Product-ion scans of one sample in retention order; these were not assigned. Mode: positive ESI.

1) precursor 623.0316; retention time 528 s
m/z 289.9431 Th, 5; 291.9355 Th, 5; 331.9518 Th, 5; 333.9471 Th, 4; 351.9648 Th, 4; 393.9682 Th, 10; 413.9744 Th, 15; 415.9710 Th, 8; 455.9841 Th, 12; 457.9850 Th, 6; 475.9909 Th, 13; 477.9899 Th, 35; 478.9863 Th, 5; 540.0049 Th, 78; 541.0073 Th, 6; 558.0162 Th, 23; 623.0308 Th, 100.

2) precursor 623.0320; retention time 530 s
m/z 289.9395 Th, 4; 331.9536 Th, 10; 351.9591 Th, 7; 353.9543 Th, 5; 393.9664 Th, 20; 413.9741 Th, 8; 415.9723 Th, 9; 455.9871 Th, 17; 457.9811 Th, 5; 475.9942 Th, 14; 477.9864 Th, 26; 540.0045 Th, 92; 541.0083 Th, 9; 558.0174 Th, 32; 623.0303 Th, 100.

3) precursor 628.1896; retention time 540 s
m/z 89.0629 Th, 15; 133.0854 Th, 16; 167.0558 Th, 11; 184.8870 Th, 7; 223.0622 Th, 44; 224.0705 Th, 9; 225.0398 Th, 17; 265.1606 Th, 7; 267.0009 Th, 11; 281.0479 Th, 21; 284.8106 Th, 7; 285.0103 Th, 19; 299.0603 Th, 38; 300.0598 Th, 9; 310.8721 Th, 7; 331.1030 Th, 59; 343.0934 Th, 8; 355.0648 Th, 100; 356.0701 Th, 34; 359.0244 Th, 8; 371.0989 Th, 26; 625.0233 Th, 8.

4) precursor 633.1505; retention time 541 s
m/z 89.0575 Th, 2; 102.0661 Th, 2; 124.0806 Th, 2; 133.0865 Th, 1; 223.0691 Th, 3; 225.0392 Th, 2; 225.0663 Th, 1; 294.8610 Th, 1; 297.0865 Th, 1; 299.0652 Th, 2; 300.0574 Th, 1; 301.0620 Th, 1; 331.0969 Th, 1; 332.1049 Th, 1; 355.0712 Th, 4; 356.0707 Th, 3; 357.0633 Th, 6; 375.0763 Th, 2; 621.1226 Th, 1; 631.0276 Th, 1; 631.4471 Th, 1; 633.1489 Th, 100.

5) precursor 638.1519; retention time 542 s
m/z 90.9763 Th, 4; 133.0821 Th, 4; 188.1034 Th, 7; 210.1131 Th, 4; 634.1500 Th, 7; 635.0362 Th, 4; 635.1464 Th, 100; 636.1460 Th, 46; 638.1487 Th, 5.

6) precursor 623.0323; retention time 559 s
m/z 290.9286 Th, 5; 331.9510 Th, 6; 351.9619 Th, 5; 353.9566 Th, 5; 373.9684 Th, 4; 393.9704 Th, 14; 413.9762 Th, 7; 415.9680 Th, 9; 416.9542 Th, 4; 455.9873 Th, 13; 475.9909 Th, 18; 477.9888 Th, 29; 540.0019 Th, 80; 541.0028 Th, 8; 558.0125 Th, 27; 623.0323 Th, 100.

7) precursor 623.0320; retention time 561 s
m/z 291.9359 Th, 4; 331.9553 Th, 6; 349.9638 Th, 4; 353.9545 Th, 5; 373.9648 Th, 5; 393.9701 Th, 22; 413.9763 Th, 16; 415.9723 Th, 8; 455.9876 Th, 17; 457.9843 Th, 5; 475.9919 Th, 16; 477.9884 Th, 31; 478.9810 Th, 5; 540.0062 Th, 84; 541.0059 Th, 9; 558.0143 Th, 29; 623.0309 Th, 100.

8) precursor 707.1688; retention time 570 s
m/z 80.9456 Th, 2; 224.0598 Th, 1; 285.0051 Th, 2; 297.0797 Th, 1; 299.0665 Th, 2; 355.0672 Th, 3; 356.0672 Th, 2; 357.0707 Th, 4; 358.0631 Th, 3; 359.0279 Th, 1; 360.3212 Th, 1; 361.0200 Th, 3; 372.0979 Th, 2; 430.0840 Th, 2; 458.2911 Th, 1; 703.5360 Th, 2; 707.1689 Th, 100.

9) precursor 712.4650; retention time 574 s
m/z 177.1136 Th, 4; 360.3268 Th, 5; 708.1797 Th, 5; 709.0924 Th, 5; 709.1668 Th, 100; 710.1620 Th, 62.

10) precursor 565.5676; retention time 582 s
m/z 162.9051 Th, 5; 221.0815 Th, 6; 238.1096 Th, 5; 264.2702 Th, 7; 281.3013 Th, 17; 282.2777 Th, 94; 283.2824 Th, 37; 284.8181 Th, 6; 299.3053 Th, 27; 309.3229 Th, 14; 310.3090 Th, 100; 311.3129 Th, 15; 327.3355 Th, 32; 328.3366 Th, 6; 423.1891 Th, 7; 565.5735 Th, 8.

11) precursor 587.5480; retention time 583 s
m/z 80.9466 Th, 6; 211.0879 Th, 5; 237.1087 Th, 6; 253.1449 Th, 4; 257.1177 Th, 6; 284.8129 Th, 6; 299.1382 Th, 27; 300.1363 Th, 9; 585.3028 Th, 5; 587.5464 Th, 100.

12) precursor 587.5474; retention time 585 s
m/z 80.9459 Th, 9; 97.9421 Th, 5; 107.9660 Th, 5; 162.9056 Th, 9; 299.1364 Th, 29; 300.1375 Th, 13; 587.5499 Th, 100.

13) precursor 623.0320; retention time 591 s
m/z 125.9891 Th, 5; 289.9409 Th, 8; 291.9375 Th, 5; 331.9493 Th, 6; 393.9691 Th, 21; 413.9759 Th, 16; 415.9729 Th, 14; 455.9861 Th, 24; 457.9832 Th, 9; 475.9932 Th, 18; 477.9888 Th, 41; 478.9893 Th, 6; 540.0056 Th, 99; 541.0076 Th, 11; 558.0164 Th, 28; 623.0326 Th, 100.

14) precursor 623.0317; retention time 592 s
m/z 289.9420 Th, 5; 331.9499 Th, 5; 351.9559 Th, 7; 393.9684 Th, 13; 413.9754 Th, 10; 415.9704 Th, 6; 455.9880 Th, 15; 475.9941 Th, 13; 477.9880 Th, 33; 478.9919 Th, 6; 540.0052 Th, 79; 541.0042 Th, 7; 558.0146 Th, 22; 623.0314 Th, 100.

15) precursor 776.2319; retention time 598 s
m/z 221.0868 Th, 8; 223.0620 Th, 12; 224.0614 Th, 9; 225.0404 Th, 8; 242.0949 Th, 6; 266.9986 Th, 6; 281.0536 Th, 12; 282.0467 Th, 9; 285.0116 Th, 9; 297.0796 Th, 20; 299.0600 Th, 23; 299.1013 Th, 7; 300.0647 Th, 9; 325.1528 Th, 8; 341.0247 Th, 10; 342.0197 Th, 8; 355.0677 Th, 100; 356.0660 Th, 32; 357.0615 Th, 12; 359.0295 Th, 20; 360.0272 Th, 8; 371.1004 Th, 57; 372.1006 Th, 13; 373.0964 Th, 21; 415.0406 Th, 9; 429.0863 Th, 49; 430.0906 Th, 13; 445.1145 Th, 11; 446.1282 Th, 6; 447.1078 Th, 10; 455.2328 Th, 8.

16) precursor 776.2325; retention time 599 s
m/z 73.0439 Th, 5; 117.0879 Th, 6; 132.9861 Th, 5; 223.0624 Th, 21; 225.0414 Th, 7; 263.0969 Th, 5; 281.0513 Th, 10; 282.0431 Th, 6; 285.0098 Th, 10; 297.0754 Th, 8; 298.0828 Th, 13; 299.0597 Th, 32; 300.0628 Th, 17; 301.0680 Th, 5; 341.0161 Th, 12; 342.0174 Th, 6; 355.0699 Th, 100; 356.0654 Th, 28; 357.0706 Th, 31; 359.0279 Th, 25; 360.0270 Th, 9; 361.0237 Th, 11; 371.1005 Th, 65; 372.0996 Th, 13; 373.0928 Th, 19; 402.7236 Th, 5; 415.0496 Th, 14; 429.0890 Th, 30; 430.0886 Th, 14; 431.0963 Th, 6; 437.1996 Th, 5; 445.1157 Th, 12; 446.1219 Th, 9; 503.1029 Th, 6; 505.0935 Th, 5.

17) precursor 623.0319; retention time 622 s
m/z 289.9411 Th, 4; 329.9565 Th, 4; 331.9540 Th, 7; 351.9577 Th, 6; 353.9499 Th, 5; 391.9800 Th, 4; 393.9709 Th, 22; 413.9731 Th, 11; 415.9715 Th, 12; 416.9526 Th, 4; 455.9884 Th, 14; 457.9828 Th, 4; 475.9942 Th, 23; 477.9909 Th, 20; 540.0062 Th, 94; 541.0061 Th, 11; 558.0190 Th, 28; 623.0314 Th, 100.

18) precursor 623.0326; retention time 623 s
m/z 309.9504 Th, 3; 331.9524 Th, 5; 351.9632 Th, 8; 371.9679 Th, 4; 393.9679 Th, 13; 413.9777 Th, 7; 415.9748 Th, 13; 455.9884 Th, 11; 457.9811 Th, 5; 475.9957 Th, 15; 477.9889 Th, 34; 478.9792 Th, 5; 540.0056 Th, 80; 541.0052 Th, 9; 558.0157 Th, 35; 623.0319 Th, 100.

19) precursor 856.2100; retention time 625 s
m/z 223.0629 Th, 9; 225.0582 Th, 7; 239.0904 Th, 5; 283.0496 Th, 7; 288.2823 Th, 4; 297.0836 Th, 4; 298.0802 Th, 5; 299.0654 Th, 21; 300.0636 Th, 10; 301.0591 Th, 6; 302.0645 Th, 6; 355.0694 Th, 29; 356.0715 Th, 21; 357.0678 Th, 19; 358.0666 Th, 13; 359.0629 Th, 5; 360.0314 Th, 6; 361.0256 Th, 13; 362.0260 Th, 5; 371.0991 Th, 37; 372.1042 Th, 31; 373.0963 Th, 26; 374.0979 Th, 15; 375.0941 Th, 8; 429.0853 Th, 11; 430.0913 Th, 11; 431.0905 Th, 24; 432.0815 Th, 6; 445.1127 Th, 7; 446.1233 Th, 5; 447.1089 Th, 6; 448.1207 Th, 6; 503.1008 Th, 4; 856.2054 Th, 100.

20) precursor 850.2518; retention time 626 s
m/z 147.0652 Th, 3; 149.0452 Th, 5; 167.0520 Th, 3; 221.0869 Th, 4; 223.0627 Th, 19; 224.0652 Th, 5; 225.0413 Th, 7; 239.0936 Th, 8; 266.9977 Th, 7; 281.0519 Th, 13; 285.0068 Th, 7; 297.0811 Th, 14; 298.0847 Th, 4; 299.0601 Th, 22; 300.0616 Th, 8; 341.0160 Th, 15; 355.0686 Th, 100; 356.0684 Th, 44; 357.0685 Th, 20; 358.0580 Th, 5; 359.0311 Th, 25; 360.0225 Th, 5; 361.0298 Th, 7; 371.0994 Th, 55; 372.0984 Th, 20; 373.0956 Th, 13; 374.0999 Th, 4; 415.0377 Th, 8; 429.0859 Th, 30; 430.0879 Th, 11; 431.0873 Th, 11; 432.0911 Th, 4; 445.1186 Th, 18; 446.1193 Th, 8; 447.1226 Th, 3; 503.1082 Th, 5.

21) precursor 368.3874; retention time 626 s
m/z 74.9376 Th, 7; 88.0731 Th, 15; 102.0934 Th, 14; 107.0842 Th, 6; 123.0795 Th, 6; 137.0541 Th, 6; 223.0926 Th, 5; 270.2791 Th, 6; 310.1729 Th, 7; 368.3877 Th, 100.

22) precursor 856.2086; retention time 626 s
m/z 169.9439 Th, 5; 190.9006 Th, 5; 223.0590 Th, 16; 225.0560 Th, 7; 239.0952 Th, 6; 281.0530 Th, 6; 282.0499 Th, 9; 283.0555 Th, 5; 297.0805 Th, 12; 298.0802 Th, 5; 299.0714 Th, 10; 300.0624 Th, 12; 301.0547 Th, 7; 302.0579 Th, 5; 343.0154 Th, 10; 355.0703 Th, 31; 356.0720 Th, 19; 357.0689 Th, 57; 358.0689 Th, 14; 359.0270 Th, 7; 359.0652 Th, 7; 360.0281 Th, 11; 361.0309 Th, 19; 371.0960 Th, 19; 372.1032 Th, 16; 373.0993 Th, 30; 374.0883 Th, 8; 429.0822 Th, 6; 430.0947 Th, 10; 431.0834 Th, 17; 432.0918 Th, 7; 433.0942 Th, 7; 445.1267 Th, 12; 446.1250 Th, 6; 447.1107 Th, 6; 856.2078 Th, 100.

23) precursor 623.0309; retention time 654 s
m/z 123.0442 Th, 7; 181.0829 Th, 6; 248.9824 Th, 6; 263.1328 Th, 7; 292.9250 Th, 7; 307.1513 Th, 5; 309.9486 Th, 6; 315.1910 Th, 6; 323.1545 Th, 5; 331.9500 Th, 7; 351.1761 Th, 6; 354.9421 Th, 8; 393.9643 Th, 6; 396.2720 Th, 6; 413.9776 Th, 7; 414.9831 Th, 7; 415.9794 Th, 18; 416.9583 Th, 5; 455.9907 Th, 13; 457.9868 Th, 6; 475.9961 Th, 14; 477.0013 Th, 6; 477.9856 Th, 26; 479.0065 Th, 6; 540.0035 Th, 79; 541.0057 Th, 18; 558.0169 Th, 31; 559.0215 Th, 7; 621.4148 Th, 5; 623.0347 Th, 100.

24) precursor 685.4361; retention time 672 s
m/z 117.9611 Th, 1; 161.0185 Th, 1; 184.8898 Th, 1; 209.0784 Th, 1; 216.9266 Th, 3; 251.1147 Th, 1; 383.1711 Th, 1; 640.9836 Th, 1; 664.8610 Th, 1; 685.4409 Th, 100.

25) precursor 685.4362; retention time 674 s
m/z 685.4404 Th, 100.

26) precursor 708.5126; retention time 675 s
m/z 123.0417 Th, 6; 200.9564 Th, 5; 217.0414 Th, 5; 253.1008 Th, 9; 358.9945 Th, 5; 401.1761 Th, 5; 439.2071 Th, 15; 440.2068 Th, 9; 495.2664 Th, 24; 496.2715 Th, 23; 551.3303 Th, 71; 552.3344 Th, 27; 553.3244 Th, 5; 607.3965 Th, 100; 608.3989 Th, 43; 609.3994 Th, 14; 663.4589 Th, 61; 664.4634 Th, 44; 665.4644 Th, 11; 705.5512 Th, 5; 708.5179 Th, 6.

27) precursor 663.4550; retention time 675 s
m/z 90.9757 Th, 17; 123.0398 Th, 9; 148.9797 Th, 5; 191.0311 Th, 5; 226.9489 Th, 5; 279.1221 Th, 6; 290.1094 Th, 4; 335.1797 Th, 5; 353.1959 Th, 4; 363.1750 Th, 5; 383.1416 Th, 4; 410.2246 Th, 5; 439.2055 Th, 27; 495.2661 Th, 100; 496.2695 Th, 41; 497.2749 Th, 6; 527.3120 Th, 4; 551.2755 Th, 5; 551.3336 Th, 62; 552.3362 Th, 44; 607.3948 Th, 54; 608.4024 Th, 20; 661.4402 Th, 4; 663.4599 Th, 27.

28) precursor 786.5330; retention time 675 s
m/z 122.0953 Th, 58; 123.0997 Th, 6; 124.0865 Th, 100; 125.0885 Th, 14; 167.0335 Th, 5; 226.9514 Th, 12; 341.1482 Th, 5; 439.2032 Th, 7; 483.2273 Th, 5; 495.2704 Th, 7; 551.3287 Th, 34; 552.3412 Th, 11; 607.3997 Th, 42; 608.3929 Th, 16; 609.4064 Th, 5; 663.4592 Th, 57; 664.4561 Th, 21.

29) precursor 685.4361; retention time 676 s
m/z 685.4397 Th, 100.

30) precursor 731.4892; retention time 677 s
m/z 209.0738 Th, 3; 226.9530 Th, 7; 671.1083 Th, 2; 685.4432 Th, 5; 686.4402 Th, 59; 687.4459 Th, 100; 688.4508 Th, 21; 689.4495 Th, 3; 704.4570 Th, 3; 705.4410 Th, 2.

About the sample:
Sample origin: Homo sapiens
Instrument: maXis
Preparation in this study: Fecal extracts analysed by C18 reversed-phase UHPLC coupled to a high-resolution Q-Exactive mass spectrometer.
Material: feces
Clinical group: Crohn's disease
Study: IBD Severity Part 2 Human Samples
